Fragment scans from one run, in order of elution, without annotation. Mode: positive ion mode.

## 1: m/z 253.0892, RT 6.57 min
[59.0612 <100%>  95.0862 <3%>  108.9269 <29%>  116.9683 <44%>  126.9371 <5%>  132.9632 <10%>  168.9841 <18%>  193.0027 <4%>  195.0362 <52%>]

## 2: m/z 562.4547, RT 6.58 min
[59.0611 <3%>  116.9683 <96%>  134.9787 <12%>  195.0361 <94%>  237.0829 <100%>  326.3785 <46%>  368.4259 <14%>]

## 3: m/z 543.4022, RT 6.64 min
[59.0613 <5%>  60.0815 <9%>  71.0863 <6%>  92.0206 <24%>  92.0256 <4%>  99.0822 <3%>  493.2009 <5%>  543.4041 <100%>]

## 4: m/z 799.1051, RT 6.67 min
[184.0737 <20%>  217.0178 <100%>  411.0470 <27%>]

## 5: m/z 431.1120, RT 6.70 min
[59.0611 <3%>  60.0816 <12%>  116.9682 <100%>  134.9789 <7%>  152.9888 <3%>  174.1491 <3%>  195.0361 <88%>  237.0828 <68%>  268.2993 <8%>  413.3418 <7%>]

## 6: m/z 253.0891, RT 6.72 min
[59.0612 <100%>  81.0705 <4%>  98.9846 <3%>  108.9269 <36%>  116.9682 <39%>  126.9371 <4%>  132.9630 <9%>  150.9560 <4%>  168.9840 <20%>  195.0360 <46%>]

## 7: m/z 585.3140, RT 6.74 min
[67.0550 <3%>  95.0861 <3%>  109.1015 <3%>  116.9683 <75%>  195.0362 <100%>  217.0184 <3%>  361.2324 <60%>  521.4565 <4%>]

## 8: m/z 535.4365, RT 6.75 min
[55.0551 <19%>  59.0613 <14%>  67.0550 <34%>  69.0706 <30%>  81.0705 <50%>  83.0498 <29%>  83.0863 <27%>  93.0706 <25%>  95.0860 <41%>  97.0653 <20%>  97.1016 <21%>  105.0702 <15%>  107.0860 <17%>  109.1016 <24%>  111.0444 <89%>  115.0755 <37%>  119.0860 <17%>  121.1012 <17%>  123.1170 <13%>  129.0546 <21%>  133.1012 <14%>  143.0704 <32%>  161.0811 <13%>  161.1329 <14%>  277.2170 <14%>  299.0632 <14%>  517.4266 <34%>  535.4412 <100%>]

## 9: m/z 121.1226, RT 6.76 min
[53.0031 <64%>  59.0283 <37%>  59.0500 <60%>  60.0452 <60%>  65.0394 <78%>  92.0193 <49%>  92.0240 <50%>  93.0704 <79%>  104.0708 <100%>]

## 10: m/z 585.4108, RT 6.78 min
[59.0612 <7%>  81.0706 <4%>  95.0861 <4%>  109.1017 <3%>  116.9683 <28%>  195.0362 <39%>  217.0176 <4%>  361.2324 <100%>  362.2371 <6%>  521.4563 <5%>  585.4107 <53%>]

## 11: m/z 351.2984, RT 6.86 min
[62.9824 <6%>  83.0222 <100%>  83.0609 <4%>  109.0450 <3%>  123.0240 <4%>  150.0711 <3%>  212.0862 <4%>  268.3000 <8%>  281.1321 <6%>  291.2653 <21%>  324.1507 <24%>  351.2979 <62%>]

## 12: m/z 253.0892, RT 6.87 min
[59.0612 <100%>  67.0550 <4%>  81.0704 <5%>  108.9268 <14%>  116.9682 <45%>  126.9375 <3%>  132.9629 <4%>  168.9839 <11%>  195.0361 <48%>]

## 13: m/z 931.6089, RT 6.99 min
[69.0353 <4%>  83.0498 <4%>  83.0862 <3%>  147.1170 <8%>  159.0808 <3%>  215.1428 <6%>  223.0517 <32%>  241.0626 <4%>  244.9973 <4%>  268.2996 <54%>  269.3022 <3%>  271.2055 <10%>  279.1142 <15%>  311.3056 <10%>  335.1763 <5%>  397.0591 <4%>  433.1544 <9%>  453.1229 <12%>  509.1859 <20%>  565.2493 <8%>  621.3105 <100%>  622.3135 <13%>]

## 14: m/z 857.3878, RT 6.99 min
[116.9682 <100%>  134.9786 <11%>  152.9887 <4%>  184.0737 <3%>  195.0362 <96%>  236.1679 <4%>  237.0828 <84%>]

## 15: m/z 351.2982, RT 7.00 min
[83.0222 <100%>  123.0241 <4%>  162.0716 <3%>  268.2994 <9%>  291.2658 <20%>  324.1505 <22%>  351.2981 <71%>]

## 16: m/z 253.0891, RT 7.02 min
[59.0612 <100%>  108.9268 <9%>  116.9683 <36%>  132.9631 <3%>  168.9837 <6%>  195.0362 <39%>]

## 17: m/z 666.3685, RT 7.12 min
[57.0707 <14%>  59.0612 <4%>  60.0817 <6%>  92.0195 <9%>  114.8689 <3%>  116.9690 <3%>  147.1172 <5%>  215.1431 <4%>  217.0184 <27%>  223.0515 <27%>  271.2043 <5%>  279.1151 <12%>  433.1508 <4%>  453.1235 <4%>  471.3437 <15%>  472.3516 <6%>  509.1851 <20%>  565.2513 <4%>  596.4070 <3%>  621.3101 <100%>  622.3116 <12%>  666.3672 <24%>]

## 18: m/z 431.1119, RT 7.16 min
[59.0611 <8%>  60.0816 <31%>  92.0216 <14%>  116.9682 <100%>  134.9788 <12%>  195.0361 <91%>  237.0828 <79%>  268.2991 <16%>  311.3055 <8%>  413.3398 <4%>]

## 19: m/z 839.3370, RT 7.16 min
[92.0221 <8%>  165.0309 <7%>  184.0739 <3%>  217.0178 <42%>  353.1907 <5%>  645.2009 <4%>  645.3080 <100%>  646.3109 <18%>]

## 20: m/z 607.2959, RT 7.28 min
[59.0611 <5%>  81.0706 <3%>  89.0603 <11%>  92.0202 <5%>  95.0860 <4%>  100.1128 <3%>  195.0366 <5%>  216.9972 <4%>  217.0183 <100%>  218.0210 <9%>  301.1420 <4%>  413.2661 <58%>  414.2727 <5%>]

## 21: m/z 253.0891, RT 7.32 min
[59.0612 <100%>  108.9269 <23%>  116.9683 <42%>  126.9372 <5%>  132.9632 <7%>  168.9840 <18%>  195.0362 <37%>]

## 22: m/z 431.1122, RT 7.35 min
[59.0612 <11%>  60.0816 <10%>  92.0238 <7%>  116.9682 <100%>  134.9786 <11%>  152.9894 <3%>  195.0362 <86%>  237.0830 <74%>  268.2998 <11%>  311.3048 <4%>]

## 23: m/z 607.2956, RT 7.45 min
[57.0707 <5%>  58.0659 <3%>  59.0612 <3%>  67.0551 <5%>  69.0704 <5%>  81.0705 <4%>  83.0860 <4%>  89.0602 <5%>  95.0862 <6%>  100.1124 <4%>  109.1015 <4%>  116.9682 <6%>  195.0361 <5%>  217.0177 <100%>  242.1050 <5%>  243.0899 <4%>  301.1412 <4%>  326.1628 <41%>  413.2661 <52%>  414.2688 <4%>  589.4715 <3%>  590.4067 <52%>]

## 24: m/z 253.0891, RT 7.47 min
[59.0612 <100%>  67.0549 <3%>  81.0705 <5%>  95.0858 <4%>  98.9846 <4%>  108.9269 <32%>  116.9683 <47%>  126.9371 <3%>  132.9630 <10%>  150.9555 <4%>  168.9841 <23%>  195.0361 <39%>  211.0309 <3%>]

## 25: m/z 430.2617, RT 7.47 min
[59.0612 <19%>  60.0815 <7%>  85.0654 <3%>  92.0234 <4%>  104.0535 <3%>  116.9683 <64%>  134.9786 <4%>  195.0362 <63%>  237.0831 <70%>  268.3000 <11%>  311.3040 <4%>  358.3081 <100%>  358.3522 <4%>  359.3100 <8%>  394.2837 <6%>  430.2614 <39%>]

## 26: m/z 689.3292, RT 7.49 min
[55.0338 <4%>  98.0969 <11%>  116.9680 <5%>  156.1383 <12%>  195.0365 <8%>  198.1855 <6%>  217.0180 <44%>  495.2998 <100%>  496.3020 <12%>]

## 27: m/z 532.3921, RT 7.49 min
[57.0708 <4%>  59.0612 <100%>  60.0816 <37%>  249.0673 <25%>  305.1298 <43%>  361.1923 <82%>  362.1955 <6%>  417.2551 <32%>  473.3178 <57%>  474.3212 <6%>  532.3905 <10%>]

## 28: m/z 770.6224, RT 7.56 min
[57.0707 <7%>  195.0363 <9%>  249.0675 <30%>  305.1302 <49%>  361.1927 <100%>  362.1949 <8%>  417.2550 <32%>  473.3177 <71%>  474.3214 <9%>  577.4447 <9%>]

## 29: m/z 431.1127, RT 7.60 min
[59.0611 <8%>  60.0816 <9%>  85.0653 <3%>  116.9682 <100%>  134.9784 <9%>  195.0362 <87%>  237.0829 <73%>  268.2997 <13%>  311.3051 <8%>  358.3076 <7%>]

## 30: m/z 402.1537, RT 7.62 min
[69.0453 <4%>  70.0535 <19%>  83.0610 <16%>  89.0601 <3%>  105.0704 <5%>  118.0652 <4%>  120.0810 <4%>  173.0210 <12%>  198.0528 <3%>  200.0695 <4%>  212.0687 <5%>  216.0627 <5%>  229.0942 <8%>  241.0939 <18%>  257.0896 <12%>  262.0836 <5%>  374.1472 <100%>  375.1506 <12%>  402.1537 <18%>]

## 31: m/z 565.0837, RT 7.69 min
[89.0603 <7%>  104.1074 <3%>  116.9682 <63%>  118.9838 <4%>  133.0860 <4%>  184.8557 <4%>  195.0361 <100%>  268.9491 <6%>  310.9958 <5%>  329.0070 <9%>  371.0542 <73%>  372.0576 <3%>]

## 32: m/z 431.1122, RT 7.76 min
[59.0612 <8%>  60.0816 <9%>  81.0704 <3%>  92.0213 <7%>  116.9683 <100%>  134.9784 <9%>  152.9895 <3%>  195.0363 <88%>  237.0830 <70%>  238.0865 <3%>  268.2993 <7%>]

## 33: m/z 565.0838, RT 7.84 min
[89.0603 <6%>  116.9682 <54%>  133.0862 <3%>  195.0360 <100%>  268.9496 <5%>  310.9966 <5%>  329.0078 <8%>  371.0541 <67%>  372.0582 <3%>  505.4235 <4%>]

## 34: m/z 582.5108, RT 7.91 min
[59.0613 <100%>  60.0816 <97%>  83.0860 <4%>  92.0196 <5%>  100.1127 <30%>  109.1015 <4%>  195.0362 <4%>  225.1849 <5%>  243.1947 <9%>]

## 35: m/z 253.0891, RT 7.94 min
[59.0612 <100%>  108.9269 <33%>  116.9682 <47%>  126.9371 <4%>  132.9628 <10%>  168.9840 <21%>  193.0024 <3%>  195.0362 <44%>]

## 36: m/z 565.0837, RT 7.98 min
[89.0603 <6%>  116.9683 <58%>  118.9840 <3%>  133.0859 <3%>  195.0362 <100%>  268.9496 <6%>  310.9972 <5%>  329.0075 <9%>  371.0543 <64%>]

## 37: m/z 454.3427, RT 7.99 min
[189.0153 <7%>  301.1409 <14%>  413.2660 <100%>  414.2696 <17%>  418.3660 <56%>  454.3423 <27%>]

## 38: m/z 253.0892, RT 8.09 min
[59.0612 <100%>  108.9269 <29%>  116.9682 <43%>  126.9371 <5%>  132.9632 <7%>  168.9839 <18%>  193.0027 <3%>  195.0362 <43%>]

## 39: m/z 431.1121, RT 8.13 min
[59.0612 <6%>  60.0816 <13%>  85.0654 <4%>  116.9683 <100%>  134.0965 <12%>  134.9787 <10%>  177.1027 <3%>  195.0361 <92%>  237.0828 <76%>  238.0870 <3%>  268.2989 <12%>  311.3042 <7%>]

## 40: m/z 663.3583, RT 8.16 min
[195.0360 <4%>  217.0180 <100%>  469.3284 <51%>  470.3324 <4%>]

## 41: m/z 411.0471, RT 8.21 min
[58.0660 <12%>  217.0180 <100%>  352.3940 <9%>  353.3968 <4%>]

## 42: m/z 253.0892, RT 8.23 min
[59.0612 <100%>  108.9269 <26%>  116.9683 <39%>  126.9371 <4%>  132.9630 <8%>  168.9839 <19%>  195.0362 <47%>]

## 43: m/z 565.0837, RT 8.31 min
[89.0602 <5%>  116.9682 <58%>  118.9839 <4%>  195.0360 <100%>  268.9495 <6%>  310.9969 <6%>  329.0075 <8%>  371.0541 <61%>  372.0577 <3%>]

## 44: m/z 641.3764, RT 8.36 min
[116.9682 <72%>  195.0361 <100%>  361.2319 <13%>]

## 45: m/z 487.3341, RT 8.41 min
[57.0707 <23%>  59.0613 <5%>  60.0817 <4%>  85.1018 <4%>  92.0242 <11%>  263.0832 <52%>  319.1451 <55%>  375.2084 <100%>  376.2136 <6%>  431.2723 <38%>  432.2746 <5%>  469.4073 <17%>  487.3315 <53%>]

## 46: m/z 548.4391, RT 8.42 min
[100.1127 <3%>  116.9684 <7%>  195.0361 <11%>  354.4093 <100%>  355.4130 <12%>]

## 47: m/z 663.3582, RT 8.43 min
[92.0188 <6%>  92.0247 <4%>  217.0180 <100%>  469.3293 <62%>  470.3297 <4%>  495.2650 <5%>]

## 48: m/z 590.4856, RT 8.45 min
[81.0704 <4%>  95.0861 <5%>  116.9682 <82%>  134.9784 <9%>  152.9889 <5%>  195.0362 <100%>  237.0829 <98%>  354.4093 <33%>  355.4131 <4%>]

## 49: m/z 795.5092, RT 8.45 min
[86.0970 <5%>  103.0683 <4%>  114.9136 <9%>  116.9686 <5%>  184.0736 <28%>  195.0369 <9%>  217.0183 <54%>  339.2507 <19%>  479.2436 <10%>  513.2552 <5%>  515.2693 <42%>  544.3215 <5%>  600.4609 <5%>  601.4821 <40%>  602.4730 <5%>  619.4918 <6%>  634.8834 <6%>  795.5103 <100%>]

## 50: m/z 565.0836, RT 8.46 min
[89.0602 <6%>  116.9682 <58%>  118.9840 <3%>  133.0860 <3%>  159.0152 <3%>  195.0360 <100%>  268.9496 <7%>  310.9966 <5%>  329.0066 <8%>  354.4084 <3%>  371.0541 <57%>  372.0574 <3%>]

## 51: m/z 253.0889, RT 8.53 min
[59.0612 <100%>  108.9268 <29%>  116.9682 <43%>  126.9372 <6%>  132.9630 <11%>  150.9554 <3%>  168.9840 <22%>  193.0025 <3%>  195.0362 <43%>]

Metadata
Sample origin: Homo sapiens
Instrument: Q-Exactive MS
Study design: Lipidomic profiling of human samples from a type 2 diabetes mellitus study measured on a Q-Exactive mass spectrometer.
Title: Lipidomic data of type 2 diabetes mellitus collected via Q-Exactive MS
